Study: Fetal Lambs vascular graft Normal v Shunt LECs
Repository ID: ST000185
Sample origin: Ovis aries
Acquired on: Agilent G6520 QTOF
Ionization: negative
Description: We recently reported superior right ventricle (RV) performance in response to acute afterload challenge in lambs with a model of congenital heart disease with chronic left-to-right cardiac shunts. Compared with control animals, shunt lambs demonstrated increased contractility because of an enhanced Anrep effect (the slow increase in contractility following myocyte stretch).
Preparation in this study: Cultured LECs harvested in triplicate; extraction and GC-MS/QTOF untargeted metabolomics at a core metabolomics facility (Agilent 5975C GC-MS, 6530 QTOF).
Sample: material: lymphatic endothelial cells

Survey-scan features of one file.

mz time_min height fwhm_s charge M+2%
244.964 25.50 2.0e3 61 - -
414.825 25.50 1.4e3 11 - -
908.052 25.52 1.6e3 191 - -
196.886 25.54 1.6e3 32 - -
412.833 25.60 1.6e3 9 - -
192.887 25.62 2.0e3 30 - -
276.941 25.62 1.6e3 11 - -
358.878 25.62 1.4e3 41 - -
176.929 25.64 2.4e3 112 - -
706.994 25.64 1.6e3 151 - -
436.854 25.64 1.6e3 22 - -
170.833 25.64 1.5e3 80 - -
807.988 25.64 1.3e3 76 - -
172.830 25.64 1.3e3 17 - -
192.993 25.69 1.4e3 11 - -
881.023 25.70 2.0e3 227 - -
256.899 25.70 2.0e3 53 - -
141.016 25.70 1.7e3 146 - -
186.973 25.70 1.3e3 20 - -
233.044 25.75 1.7e3 45 - -
223.021 25.77 1.4e3 73 - -
201.024 25.77 1.3e3 54 - -
436.857 25.79 1.7e3 53 - -
780.026 25.79 1.5e3 80 - -
138.941 25.80 2.5e3 139 - -
412.831 25.80 1.8e3 98 - -
194.878 25.84 2.3e3 17 - -
408.856 25.85 1.4e3 25 - -
396.859 25.87 2.1e3 34 - -
294.892 25.87 1.5e3 43 - -
440.860 25.92 1.3e3 7 - -
276.943 25.94 1.6e3 56 - -
192.892 25.94 1.6e3 8 - -
254.955 25.94 1.3e3 8 - -
174.954 25.95 3.5e3 102 - -
194.881 25.95 2.4e3 27 - -
235.020 25.95 2.4e3 17 - -
807.996 25.95 1.3e3 22 - -
336.898 25.97 3.9e3 83 - -
414.823 26.00 1.6e3 25 - -
98.952 26.02 2.0e3 112 - -
410.852 26.09 1.7e3 131 - -
254.956 26.10 1.5e3 12 - -
134.973 26.12 1.3e3 49 - -
172.830 26.14 1.4e3 66 - -
293.889 26.17 1.9e3 43 - -
254.902 26.19 3.2e3 100 - -
192.887 26.19 1.8e3 9 - -
352.854 26.19 1.7e3 77 - -
193.012 26.19 1.5e3 10 - -
186.973 26.19 1.3e3 20 - -
438.852 26.20 1.6e3 99 - -
396.861 26.24 2.6e3 47 - -
310.899 26.25 2.6e3 77 - -
258.919 26.27 2.8e3 90 - -
233.045 26.30 1.4e3 13 - -
274.881 26.32 1.4e3 34 - -
173.957 26.34 3.9e3 128 - -
234.921 26.39 2.1e3 46 - -
196.884 26.39 1.5e3 6 - -
194.880 26.40 2.0e3 10 1 -
233.042 26.40 1.5e3 27 - -
233.923 26.42 1.8e3 97 - -
474.841 26.42 1.4e3 36 - -
358.878 26.42 1.4e3 31 - -
214.917 26.42 1.4e3 6 - -
278.945 26.44 1.3e3 10 - -
438.855 26.47 1.5e3 12 - -
156.949 26.49 3.1e3 135 - -
192.888 26.50 1.9e3 14 - -
370.868 26.50 1.5e3 82 - -
256.899 26.54 1.7e3 25 - -
186.976 26.54 1.4e3 24 - -
254.957 26.55 1.3e3 12 - -
252.906 26.57 1.3e3 16 - -
193.029 26.59 1.4e3 14 - -
194.939 26.60 4.9e3 117 - -
235.002 26.60 2.2e3 8 - -
294.890 26.60 1.6e3 43 - -
210.916 26.60 1.5e3 96 - -
408.860 26.62 1.6e3 120 - -
233.045 26.62 1.3e3 8 - -
235.033 26.67 1.7e3 8 - -
233.041 26.70 1.6e3 5 - -
116.962 26.72 4.8e3 122 - -
155.947 26.72 3.5e3 109 - -
244.965 26.74 1.9e3 22 - -
436.855 26.74 1.3e3 36 - -
192.893 26.75 1.9e3 26 - -
186.974 26.80 1.7e3 46 - -
358.876 26.80 1.3e3 14 - -
412.841 26.82 1.4e3 13 - -
194.882 26.84 1.6e3 6 - -
253.026 26.84 1.4e3 9 - -
252.903 26.84 1.3e3 32 - -
433.295 26.85 3.1e3 46 1 -
235.181 26.89 4.4e3 24 - -
380.972 26.89 1.7e3 12 - -
199.170 26.92 3.0e3 27 - -
276.946 26.92 1.4e3 48 - -
282.251 26.95 1.7e3 43 - -
233.044 26.95 1.6e3 12 - -
227.201 26.99 2.8e3 16 - -
193.032 27.00 1.6e3 8 - -
311.168 27.02 2.7e3 19 1 -
311.171 27.04 3.0e3 11 1 -
256.236 27.04 1.9e3 67 - -
325.185 27.04 1.4e3 44 1 -
1040.036 27.14 1.7e3 225 - -
194.881 27.15 2.1e3 32 - -
881.017 27.25 1.7e3 31 - -
436.861 27.29 1.4e3 29 - -
282.251 27.50 1.5e3 40 - -
254.903 27.52 1.9e3 11 - -
179.014 27.57 3.6e3 400 - -
194.882 27.57 1.9e3 13 - -
196.881 27.65 1.3e3 23 - -
436.858 27.67 1.4e3 80 1 -
256.900 27.69 1.3e3 37 - -
325.182 27.70 1.3e3 7 - -
174.957 27.72 1.6e3 35 - -
233.044 27.74 2.1e3 77 - -
276.944 27.77 1.3e3 11 - -
192.889 27.79 1.5e3 25 - -
216.926 27.79 1.4e3 10 - -
325.187 27.79 1.3e3 4 - -
278.943 27.85 1.3e3 29 - -
227.199 27.87 1.6e3 19 - -
325.184 27.89 1.3e3 17 1 -
116.072 27.94 2.2e3 38 - -
196.875 27.99 1.5e3 6 - -
192.885 28.04 1.4e3 9 - -
173.957 28.10 1.8e3 77 - -
196.881 28.10 1.3e3 11 - -
235.024 28.14 2.4e3 8 - -
282.250 28.20 1.4e3 6 - -
201.027 28.24 1.6e3 11 - -
165.016 28.24 1.5e3 17 - -
235.018 28.30 2.5e3 12 - -
174.955 28.30 1.5e3 19 - -
156.948 28.35 1.3e3 8 - -
292.888 28.39 1.8e3 11 1 -
254.901 28.42 2.0e3 114 - -
256.897 28.42 1.3e3 12 - -
192.883 28.47 1.7e3 15 - -
216.924 28.50 1.7e3 128 - -
256.900 28.52 1.3e3 34 - -
156.951 28.57 1.6e3 70 - -
311.169 28.60 2.0e3 235 - -
174.955 28.60 1.4e3 40 - -
193.032 28.64 2.0e3 7 - -
410.854 28.64 1.7e3 48 - -
706.994 28.67 1.3e3 50 - -
292.890 28.70 1.5e3 42 - -
143.107 28.75 2.3e3 124 1 -
194.883 28.79 1.9e3 16 - -
244.965 28.80 2.8e3 121 - -
193.025 28.80 2.1e3 9 - -
196.879 28.80 1.4e3 20 - -
408.860 28.84 1.3e3 101 - -
247.058 28.87 1.5e3 83 - -
235.022 28.90 2.4e3 26 - -
256.899 28.97 1.6e3 82 - -
438.854 28.99 1.8e3 258 - -
192.884 29.02 1.8e3 27 - -
280.984 29.05 1.3e3 12 - -
605.997 29.10 1.6e3 137 - -
325.183 29.12 1.6e3 19 - -
410.855 29.12 1.5e3 16 - -
235.181 29.24 1.6e3 280 - -
410.852 29.24 1.6e3 10 - -
247.059 29.29 1.4e3 22 - -
292.891 29.30 1.3e3 34 - -
305.214 29.34 1.5e3 12 - -
278.944 29.35 1.6e3 98 - -
192.883 29.37 1.9e3 23 - -
121.034 29.39 1.4e3 35 - -
204.914 29.40 2.0e3 10 - -
235.035 29.49 2.1e3 14 - -
115.076 29.50 1.5e3 123 - -
194.937 29.52 1.9e3 192 - -
227.202 29.54 2.0e3 117 - -
276.946 29.59 1.6e3 133 - -
156.949 29.62 1.4e3 8 - -
1040.037 29.64 1.5e3 254 - -
254.901 29.65 2.0e3 82 - -
302.988 29.67 2.2e3 154 - -
256.236 29.67 2.2e3 195 - -
605.999 29.75 1.4e3 69 - -
412.839 29.75 1.3e3 19 - -
192.993 29.77 1.7e3 40 - -
247.061 29.79 1.3e3 10 - -
235.017 29.82 2.5e3 8 - -
252.903 29.85 1.6e3 151 - -
436.859 29.94 1.3e3 83 - -
304.986 29.97 1.5e3 26 - -
436.855 30.00 1.5e3 13 - -
216.924 30.02 1.6e3 24 - -
121.034 30.07 1.4e3 38 - -
881.025 30.14 1.5e3 128 - -
276.949 30.15 1.4e3 8 - -
414.813 30.17 1.3e3 18 - -
194.882 30.19 1.7e3 25 - -
325.184 30.20 1.7e3 92 1 -
193.031 30.27 1.8e3 15 - -
305.217 30.30 1.4e3 60 - -
192.993 30.39 1.7e3 16 - -
235.017 30.42 2.9e3 6 - -
410.853 30.42 1.6e3 75 1 -
135.971 30.47 1.4e3 53 - -
192.882 30.49 1.8e3 41 - -
866.006 30.50 1.4e3 143 - -
227.202 30.52 2.0e3 51 - -
252.903 30.55 1.4e3 54 - -
278.944 30.55 1.3e3 60 - -
302.991 30.57 1.6e3 6 - -
156.952 30.60 1.3e3 59 - -
129.091 30.62 1.3e3 79 - -
410.856 30.64 1.5e3 17 - -
304.988 30.64 1.5e3 73 - -
192.993 30.67 2.0e3 18 - -
216.924 30.67 1.7e3 21 - -
256.899 30.67 1.6e3 175 - -
436.857 30.70 1.4e3 18 - -
412.837 30.72 1.3e3 80 - -
196.876 30.74 1.6e3 55 - -
997.014 30.74 1.4e3 177 1 -
284.267 30.75 1.4e3 133 - -
291.202 30.75 1.3e3 8 - -
408.863 30.77 1.6e3 10 - -
302.986 30.79 1.9e3 9 - -
325.182 30.80 1.5e3 11 - -
193.031 30.82 2.0e3 13 - -
192.883 30.87 1.9e3 67 - -
254.899 30.87 1.9e3 20 - -
216.924 30.97 1.6e3 48 - -
194.879 30.99 2.1e3 70 - -
235.035 31.05 2.1e3 7 - -
192.994 31.12 1.6e3 9 - -
193.033 31.14 1.7e3 7 - -
252.902 31.14 1.5e3 73 - -
412.842 31.15 1.3e3 23 - -
305.219 31.15 1.3e3 22 - -
235.002 31.27 3.1e3 17 - -
302.989 31.29 2.1e3 51 - -
410.853 31.35 1.9e3 115 - -
192.994 31.35 1.7e3 8 - -
121.035 31.35 1.3e3 25 - -
254.901 31.37 1.8e3 22 - -
247.059 31.39 1.6e3 118 - -
193.029 31.40 1.8e3 7 - -
241.216 31.44 1.3e3 88 - -
304.992 31.45 1.4e3 4 - -
247.057 31.49 1.6e3 7 - -
605.997 31.49 1.5e3 124 - -
305.216 31.49 1.4e3 30 - -
282.251 31.54 2.1e3 217 - -
291.199 31.54 1.5e3 156 - -
304.986 31.54 1.3e3 9 - -
1016.986 31.62 2.0e3 233 - -
216.924 31.72 1.6e3 62 - -
193.020 31.72 1.6e3 10 - -
192.993 31.79 1.7e3 7 - -
484.937 31.80 1.3e3 11 - -
254.901 31.82 1.7e3 37 - -
120.040 31.87 1.5e3 6 - -
194.933 31.92 1.4e3 8 - -
284.268 31.94 1.6e3 113 - -
204.912 31.97 2.3e3 288 - -
278.942 31.97 1.3e3 22 - -
192.883 32.05 1.7e3 45 - -
192.992 32.10 1.6e3 12 - -
958.972 32.10 1.6e3 237 - -
305.216 32.12 1.5e3 27 - -
235.014 32.14 2.7e3 8 - -
325.185 32.19 1.8e3 100 - -
235.035 32.25 2.1e3 6 - -
235.004 32.29 2.7e3 6 - -
294.901 32.34 1.3e3 14 - -
866.006 32.37 1.6e3 108 - -
192.993 32.39 2.0e3 39 - -
254.900 32.39 1.9e3 101 - -
196.877 32.39 1.6e3 147 - -
305.219 32.39 1.3e3 24 - -
228.932 32.45 1.3e3 28 - -
121.034 32.49 1.4e3 17 - -
304.987 32.54 1.5e3 30 - -
216.924 32.59 1.6e3 145 - -
278.942 32.62 1.3e3 32 - -
291.199 32.62 1.3e3 86 - -
436.859 32.65 1.3e3 58 - -
192.884 32.70 1.4e3 15 - -
194.879 32.72 2.2e3 181 - -
325.184 32.75 1.6e3 17 - -
247.060 32.80 1.6e3 79 - -
194.937 32.89 1.6e3 20 - -
311.174 32.90 1.3e3 10 - -
204.912 32.92 2.4e3 69 - -
121.035 32.94 1.5e3 43 - -
284.267 32.99 1.4e3 51 - -
325.187 33.00 1.4e3 8 - -
192.882 33.02 1.7e3 97 - -
304.986 33.02 1.5e3 23 - -
247.061 33.05 1.7e3 17 - -
294.902 33.05 1.3e3 50 - -
176.045 33.07 2.2e3 397 - -
252.903 33.07 1.7e3 113 - -
311.169 33.17 1.7e3 82 - -
706.994 33.20 1.5e3 294 - -
228.936 33.20 1.3e3 16 - -
232.925 33.22 1.3e3 10 - -
278.946 33.24 1.4e3 8 - -
280.236 33.24 1.3e3 105 - -
325.188 33.25 1.5e3 7 - -
256.899 33.27 1.3e3 22 3 -
247.059 33.29 1.7e3 63 - -
408.860 33.32 1.5e3 167 - -
319.230 33.35 1.4e3 139 - -
255.025 33.35 1.3e3 11 - -
192.993 33.37 2.0e3 31 - -
304.987 33.39 1.4e3 14 - -
325.185 33.47 1.6e3 44 - -
193.032 33.50 1.5e3 15 - -
129.092 33.50 1.3e3 50 - -
199.170 33.55 2.0e3 249 - -
410.855 33.62 1.6e3 70 - -
305.218 33.62 1.4e3 71 - -
194.937 33.72 1.5e3 74 - -
997.013 33.72 1.4e3 112 - -
294.899 33.75 1.4e3 12 - -
202.985 33.79 1.3e3 8 - -
311.169 33.80 1.8e3 42 - -
410.852 33.84 1.7e3 20 1 -
193.031 33.89 1.8e3 18 - -
438.854 33.90 1.3e3 128 - -
412.837 33.95 1.4e3 27 - -
121.034 33.97 1.3e3 19 - -
196.875 33.99 1.4e3 16 - -
304.987 34.05 1.9e3 49 - -
278.943 34.05 1.4e3 94 - -
276.946 34.15 1.5e3 48 - -
294.903 34.30 1.4e3 64 - -
291.199 34.35 1.5e3 61 - -
414.813 34.39 1.3e3 8 - -
192.993 34.40 2.5e3 57 - -
311.170 34.42 1.5e3 12 - -
256.897 34.50 1.3e3 8 - -
325.184 34.52 1.8e3 50 - -
256.900 34.55 1.7e3 5 - -
235.036 34.57 2.3e3 8 - -
199.168 34.57 1.9e3 6 - -
311.170 34.60 1.3e3 6 - -
247.058 34.65 1.5e3 27 - -
252.904 34.70 1.5e3 44 - -
412.840 34.77 1.4e3 17 - -
235.013 34.84 3.3e3 10 - -
228.933 34.94 1.6e3 102 - -
